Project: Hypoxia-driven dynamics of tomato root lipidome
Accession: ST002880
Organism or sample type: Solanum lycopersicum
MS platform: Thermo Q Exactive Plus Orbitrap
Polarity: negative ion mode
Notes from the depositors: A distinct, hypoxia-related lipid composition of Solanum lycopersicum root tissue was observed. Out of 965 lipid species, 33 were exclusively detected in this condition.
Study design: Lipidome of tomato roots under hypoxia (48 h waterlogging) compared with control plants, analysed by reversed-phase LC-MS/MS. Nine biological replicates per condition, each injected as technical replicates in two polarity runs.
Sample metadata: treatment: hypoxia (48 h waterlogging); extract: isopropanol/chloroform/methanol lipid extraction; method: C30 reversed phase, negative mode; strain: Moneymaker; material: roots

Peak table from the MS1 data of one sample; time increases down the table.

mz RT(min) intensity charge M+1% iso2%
112.9803 16.15 2.1e5 - - -
756.5538 16.20 1.2e5 1 34 -
951.6253 16.22 9.0e4 1 49 -
775.5497 16.22 6.8e4 1 52 -
313.0785 16.22 5.3e4 - - -
239.0593 16.25 1.2e5 - - -
165.0398 16.25 1.0e5 - - -
223.0278 16.25 5.1e4 - - -
814.5600 16.29 1.5e5 1 59 21
856.6070 16.31 3.2e5 1 48 15
870.6228 16.31 8.7e4 1 55 -
596.5259 16.31 5.8e4 - - -
652.5133 16.33 5.2e5 1 42 10
112.9799 16.33 1.5e5 - - -
698.5041 16.33 1.1e5 - - -
649.5136 16.33 1.0e5 1 44 -
989.6415 16.34 4.9e5 1 58 21
581.5261 16.34 2.2e5 1 37 9
116.9194 16.36 3.8e5 - - -
813.5742 16.36 1.9e5 - - -
580.4947 16.38 1.8e5 1 34 -
863.5653 16.41 1.5e5 1 57 15
193.0376 16.43 5.7e4 - - -
977.6416 16.47 2.3e5 1 50 19
112.9456 16.47 1.5e5 - - -
597.1885 16.53 3.3e5 1 38 -
248.9602 16.53 2.5e5 - - -
839.5889 16.53 1.1e5 1 53 -
705.5125 16.53 8.4e4 - - -
111.0073 16.53 6.4e4 - - -
146.9224 16.55 2.9e5 - - -
112.9442 16.55 1.2e5 - - -
158.9687 16.55 7.0e4 - - -
342.8549 16.58 4.2e5 - - -
341.8572 16.58 3.4e5 - - -
261.9140 16.58 1.5e5 - - -
779.6039 16.58 9.2e4 1 53 -
112.9976 16.58 8.6e4 - - -
314.8605 16.58 5.6e4 - - -
332.8265 16.61 1.8e5 - - -
136.8904 16.61 1.2e5 - - -
343.8521 16.61 1.2e5 - - -
331.8287 16.61 8.6e4 - - -
158.9674 16.61 7.2e4 - - -
158.9810 16.61 6.7e4 - - -
334.8236 16.61 6.6e4 - - -
679.4969 16.61 6.1e4 - - -
115.9231 16.61 5.9e4 - - -
112.9457 16.63 1.7e5 - - -
340.8595 16.63 1.2e5 - - -
183.8970 16.63 9.0e4 - - -
201.8583 16.63 5.2e4 - - -
333.8248 16.63 5.0e4 - - -
258.9007 16.66 3.3e5 - - -
200.8582 16.66 1.8e5 - - -
115.8795 16.66 5.4e4 - - -
158.9106 16.66 5.3e4 - - -
814.6050 16.69 1.7e5 1 41 17
130.9277 16.69 1.6e5 - - -
112.9976 16.69 9.1e4 - - -
259.9006 16.69 7.9e4 - - -
115.9149 16.69 5.6e4 - - -
159.0408 16.69 5.3e4 - - -
749.5336 16.71 4.7e5 1 43 11
226.9780 16.71 3.8e5 - - -
112.9800 16.71 2.0e5 - - -
699.4976 16.71 1.3e5 1 55 -
115.9236 16.71 5.9e4 - - -
114.9327 16.74 3.0e5 - - -
100.9245 16.74 2.8e5 - - -
704.5226 16.74 9.2e4 - - -
115.9605 16.74 5.4e4 - - -
808.6319 16.74 5.2e4 - - -
146.9223 16.80 2.7e5 - - -
956.6747 16.82 4.5e5 1 56 17
738.5071 16.82 1.0e5 1 54 -
768.5548 16.90 5.5e5 1 47 13
521.3400 16.90 1.3e5 1 33 33
891.4685 16.90 1.0e5 1 56 17
930.6591 16.93 1.3e5 1 61 -
121.0281 16.96 3.0e5 1 9 -
806.5912 16.96 1.0e5 1 44 -
643.1784 16.98 2.1e5 1 53 19
583.1362 16.98 9.1e4 - - -
775.5500 16.98 6.3e4 1 47 -
188.8870 17.01 1.1e5 - - -
158.9809 17.01 6.7e4 - - -
965.6412 17.01 6.3e4 1 45 -
158.9088 17.04 5.7e4 - - -
200.8839 17.04 5.6e4 - - -
158.8921 17.06 7.7e4 - - -
145.0494 17.09 4.3e5 - - -
128.9272 17.09 1.2e5 - - -
111.0074 17.09 6.2e4 - - -
826.5604 17.12 1.3e5 1 41 -
738.5500 17.12 9.2e4 - - -
670.5631 17.12 6.3e4 - - -
163.8963 17.12 5.4e4 - - -
598.5416 17.15 4.9e5 1 36 8
712.5192 17.15 1.8e5 1 54 -
